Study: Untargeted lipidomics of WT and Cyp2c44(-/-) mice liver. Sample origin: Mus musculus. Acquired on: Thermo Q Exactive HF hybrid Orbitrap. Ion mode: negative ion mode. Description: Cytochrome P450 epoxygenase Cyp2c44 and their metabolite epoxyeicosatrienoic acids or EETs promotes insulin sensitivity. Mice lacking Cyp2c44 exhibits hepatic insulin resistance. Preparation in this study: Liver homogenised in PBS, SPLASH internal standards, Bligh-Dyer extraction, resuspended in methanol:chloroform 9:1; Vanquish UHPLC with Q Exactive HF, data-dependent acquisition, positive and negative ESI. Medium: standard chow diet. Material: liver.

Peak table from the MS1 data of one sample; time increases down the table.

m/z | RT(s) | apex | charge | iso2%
385.1877 | 91 | 1.1e6 | - | -
491.2507 | 91 | 1.0e6 | 1 | -
517.2298 | 91 | 1.0e6 | 1 | -
519.2457 | 91 | 1.0e6 | 1 | -
421.2094 | 91 | 9.6e5 | - | -
413.1826 | 91 | 9.3e5 | - | -
427.1981 | 91 | 7.7e5 | - | -
547.2406 | 91 | 7.7e5 | - | -
365.1825 | 91 | 7.7e5 | - | -
261.0981 | 91 | 7.4e5 | - | -
255.1241 | 91 | 7.1e5 | - | -
455.1922 | 91 | 6.7e5 | - | -
457.1718 | 91 | 6.6e5 | - | -
469.2069 | 91 | 6.3e5 | - | -
479.2510 | 91 | 6.0e5 | - | -
575.3077 | 91 | 5.9e5 | - | -
527.2127 | 91 | 5.7e5 | - | -
355.1773 | 91 | 5.6e5 | - | -
423.2247 | 91 | 5.4e5 | - | -
353.1618 | 91 | 5.0e5 | - | -
537.2561 | 91 | 5.0e5 | - | -
291.1455 | 91 | 4.9e5 | - | -
503.2860 | 91 | 4.9e5 | - | -
603.2658 | 91 | 4.9e5 | - | -
555.2433 | 91 | 4.6e5 | - | -
557.2231 | 91 | 4.6e5 | - | -
585.2540 | 91 | 4.6e5 | - | -
607.2980 | 91 | 4.1e5 | - | -
589.2502 | 91 | 4.0e5 | - | -
511.2176 | 91 | 3.6e5 | - | -
593.2818 | 91 | 3.5e5 | - | -
517.1941 | 91 | 3.5e5 | - | -
575.2345 | 91 | 3.3e5 | - | -
367.1396 | 91 | 3.3e5 | - | -
337.1301 | 91 | 3.2e5 | - | -
577.2505 | 91 | 3.2e5 | - | -
209.0822 | 91 | 3.1e5 | - | -
279.1242 | 91 | 3.0e5 | - | -
565.2498 | 91 | 2.9e5 | - | -
469.1700 | 91 | 2.9e5 | - | -
515.1776 | 91 | 2.8e5 | - | -
395.1720 | 91 | 2.6e5 | - | -
503.2506 | 92 | 1.2e6 | 1 | -
533.2614 | 92 | 1.1e6 | 1 | -
299.1508 | 92 | 1.1e6 | - | -
545.2594 | 92 | 9.9e5 | - | -
515.2497 | 92 | 9.6e5 | 1 | -
517.2657 | 92 | 9.3e5 | 1 | -
543.2446 | 92 | 9.2e5 | - | -
357.1927 | 92 | 8.7e5 | - | -
559.2757 | 92 | 8.7e5 | - | -
529.2290 | 92 | 8.3e5 | - | -
557.2593 | 92 | 8.2e5 | - | -
499.2184 | 92 | 8.1e5 | - | -
487.2552 | 92 | 8.1e5 | - | -
575.2711 | 92 | 7.5e5 | - | -
471.1869 | 92 | 7.5e5 | - | -
601.2858 | 92 | 7.4e5 | - | -
603.3022 | 92 | 7.3e5 | - | -
589.2866 | 92 | 7.2e5 | - | -
325.1304 | 92 | 6.9e5 | - | -
397.1875 | 92 | 6.8e5 | - | -
571.2753 | 92 | 6.1e5 | - | -
513.2330 | 92 | 6.1e5 | - | -
393.2143 | 92 | 5.8e5 | - | -
577.2873 | 92 | 5.7e5 | - | -
437.2401 | 92 | 5.7e5 | - | -
491.2864 | 92 | 5.6e5 | - | -
507.2813 | 92 | 5.6e5 | - | -
535.2409 | 92 | 5.4e5 | - | -
617.2815 | 92 | 5.3e5 | - | -
617.3177 | 92 | 5.2e5 | - | -
551.2719 | 92 | 5.2e5 | - | -
499.2549 | 92 | 5.1e5 | - | -
527.2492 | 92 | 5.1e5 | - | -
549.2921 | 92 | 4.9e5 | - | -
545.2965 | 92 | 4.7e5 | - | -
571.2388 | 92 | 4.6e5 | - | -
365.1364 | 92 | 4.6e5 | - | -
407.1483 | 92 | 4.3e5 | - | -
375.2393 | 92 | 4.2e5 | - | -
481.2290 | 92 | 4.1e5 | - | -
483.2235 | 92 | 4.1e5 | - | -
523.2766 | 92 | 4.1e5 | - | -
425.1824 | 92 | 4.0e5 | - | -
333.0754 | 92 | 3.9e5 | - | -
633.3131 | 92 | 3.9e5 | - | -
577.3236 | 92 | 3.8e5 | - | -
507.2084 | 92 | 3.8e5 | - | -
300.1177 | 92 | 3.8e5 | - | -
643.2979 | 92 | 3.7e5 | - | -
601.2502 | 92 | 3.6e5 | - | -
499.1811 | 92 | 3.5e5 | - | -
659.2923 | 92 | 3.4e5 | - | -
503.1778 | 92 | 3.4e5 | - | -
459.1508 | 92 | 3.4e5 | - | -
439.1975 | 92 | 3.4e5 | - | -
659.3293 | 92 | 3.2e5 | - | -
395.1483 | 92 | 3.2e5 | - | -
673.3079 | 92 | 3.2e5 | - | -
497.2019 | 92 | 3.2e5 | - | -
513.2694 | 92 | 3.0e5 | - | -
657.3134 | 92 | 2.9e5 | - | -
579.2652 | 92 | 2.8e5 | - | -
436.2278 | 92 | 2.6e5 | - | -
419.2296 | 93 | 1.2e6 | - | -
473.2397 | 93 | 1.1e6 | 1 | -
531.2452 | 93 | 1.1e6 | 1 | -
493.2302 | 93 | 1.0e6 | - | -
485.2394 | 93 | 9.8e5 | - | -
549.2564 | 93 | 8.5e5 | - | -
547.2755 | 93 | 8.4e5 | - | -
531.2805 | 93 | 8.1e5 | - | -
543.2812 | 93 | 7.6e5 | - | -
415.2346 | 93 | 7.5e5 | - | -
573.2911 | 93 | 7.5e5 | - | -
573.2550 | 93 | 7.3e5 | - | -
519.2815 | 93 | 7.1e5 | - | -
561.2918 | 93 | 6.9e5 | - | -
587.2706 | 93 | 6.9e5 | - | -
377.2190 | 93 | 6.8e5 | - | -
561.2550 | 93 | 6.7e5 | - | -
545.2243 | 93 | 6.6e5 | - | -
591.3028 | 93 | 6.5e5 | - | -
563.2709 | 93 | 6.3e5 | - | -
605.2817 | 93 | 6.0e5 | - | -
345.1925 | 93 | 6.0e5 | - | -
585.2909 | 93 | 6.0e5 | - | -
541.2650 | 93 | 5.9e5 | - | -
316.0366 | 93 | 5.9e5 | - | -
441.2137 | 93 | 5.7e5 | - | -
605.3181 | 93 | 5.6e5 | - | -
615.3018 | 93 | 5.5e5 | - | -
587.3070 | 93 | 5.4e5 | - | -
319.1768 | 93 | 5.3e5 | - | -
599.2695 | 93 | 5.1e5 | - | -
619.2974 | 93 | 5.0e5 | - | -
631.2976 | 93 | 4.9e5 | - | -
541.2280 | 93 | 4.9e5 | - | -
509.2604 | 93 | 4.9e5 | - | -
429.2497 | 93 | 4.8e5 | - | -
225.1135 | 93 | 4.7e5 | - | -
411.1661 | 93 | 4.6e5 | - | -
533.2959 | 93 | 4.6e5 | - | -
601.3234 | 93 | 4.4e5 | - | -
589.3235 | 93 | 4.4e5 | - | -
591.2659 | 93 | 4.3e5 | - | -
615.2660 | 93 | 4.3e5 | - | -
629.2819 | 93 | 4.3e5 | - | -
457.2452 | 93 | 4.2e5 | - | -
631.3333 | 93 | 4.2e5 | - | -
645.3134 | 93 | 4.1e5 | - | -
663.3237 | 93 | 4.0e5 | - | -
635.3288 | 93 | 3.8e5 | - | -
619.3339 | 93 | 3.8e5 | - | -
629.3178 | 93 | 3.7e5 | - | -
621.3134 | 93 | 3.7e5 | - | -
599.3077 | 93 | 3.7e5 | - | -
509.2232 | 93 | 3.7e5 | - | -
563.2344 | 93 | 3.7e5 | - | -
661.3447 | 93 | 3.6e5 | - | -
613.2851 | 93 | 3.6e5 | - | -
565.2867 | 93 | 3.6e5 | - | -
451.2561 | 93 | 3.6e5 | - | -
569.2592 | 93 | 3.5e5 | - | -
474.2067 | 93 | 3.4e5 | - | -
675.3234 | 93 | 3.4e5 | - | -
595.2974 | 93 | 3.3e5 | - | -
335.0908 | 93 | 3.3e5 | - | -
647.2929 | 93 | 3.2e5 | - | -
281.1400 | 93 | 3.2e5 | - | -
309.1353 | 93 | 3.2e5 | - | -
593.3189 | 93 | 3.2e5 | - | -
453.2131 | 93 | 3.1e5 | - | -
381.1576 | 93 | 3.1e5 | - | -
471.1498 | 93 | 3.0e5 | - | -
458.2124 | 93 | 3.0e5 | - | -
671.3296 | 93 | 3.0e5 | - | -
661.3087 | 93 | 2.9e5 | - | -
649.3446 | 93 | 2.8e5 | - | -
591.3392 | 93 | 2.6e5 | - | -
490.2019 | 93 | 2.4e5 | - | -
289.1661 | 94 | 5.1e5 | - | -
647.3289 | 94 | 3.6e5 | - | -
235.0977 | 94 | 2.9e5 | - | -
435.2608 | 96 | 4.6e5 | - | -
393.1326 | 96 | 3.8e5 | - | -
551.3080 | 96 | 3.4e5 | - | -
567.3021 | 96 | 3.1e5 | - | -
425.1597 | 96 | 3.0e5 | - | -
393.2294 | 97 | 1.1e6 | - | -
477.2713 | 97 | 6.8e5 | - | -
455.2292 | 97 | 4.2e5 | - | -
229.1448 | 97 | 4.0e5 | - | -
410.1678 | 97 | 3.1e5 | - | -
464.1776 | 97 | 3.1e5 | - | -
437.1594 | 97 | 2.9e5 | - | -
420.1515 | 97 | 2.7e5 | - | -
452.1778 | 97 | 2.6e5 | - | -
590.2874 | 97 | 2.3e5 | - | -
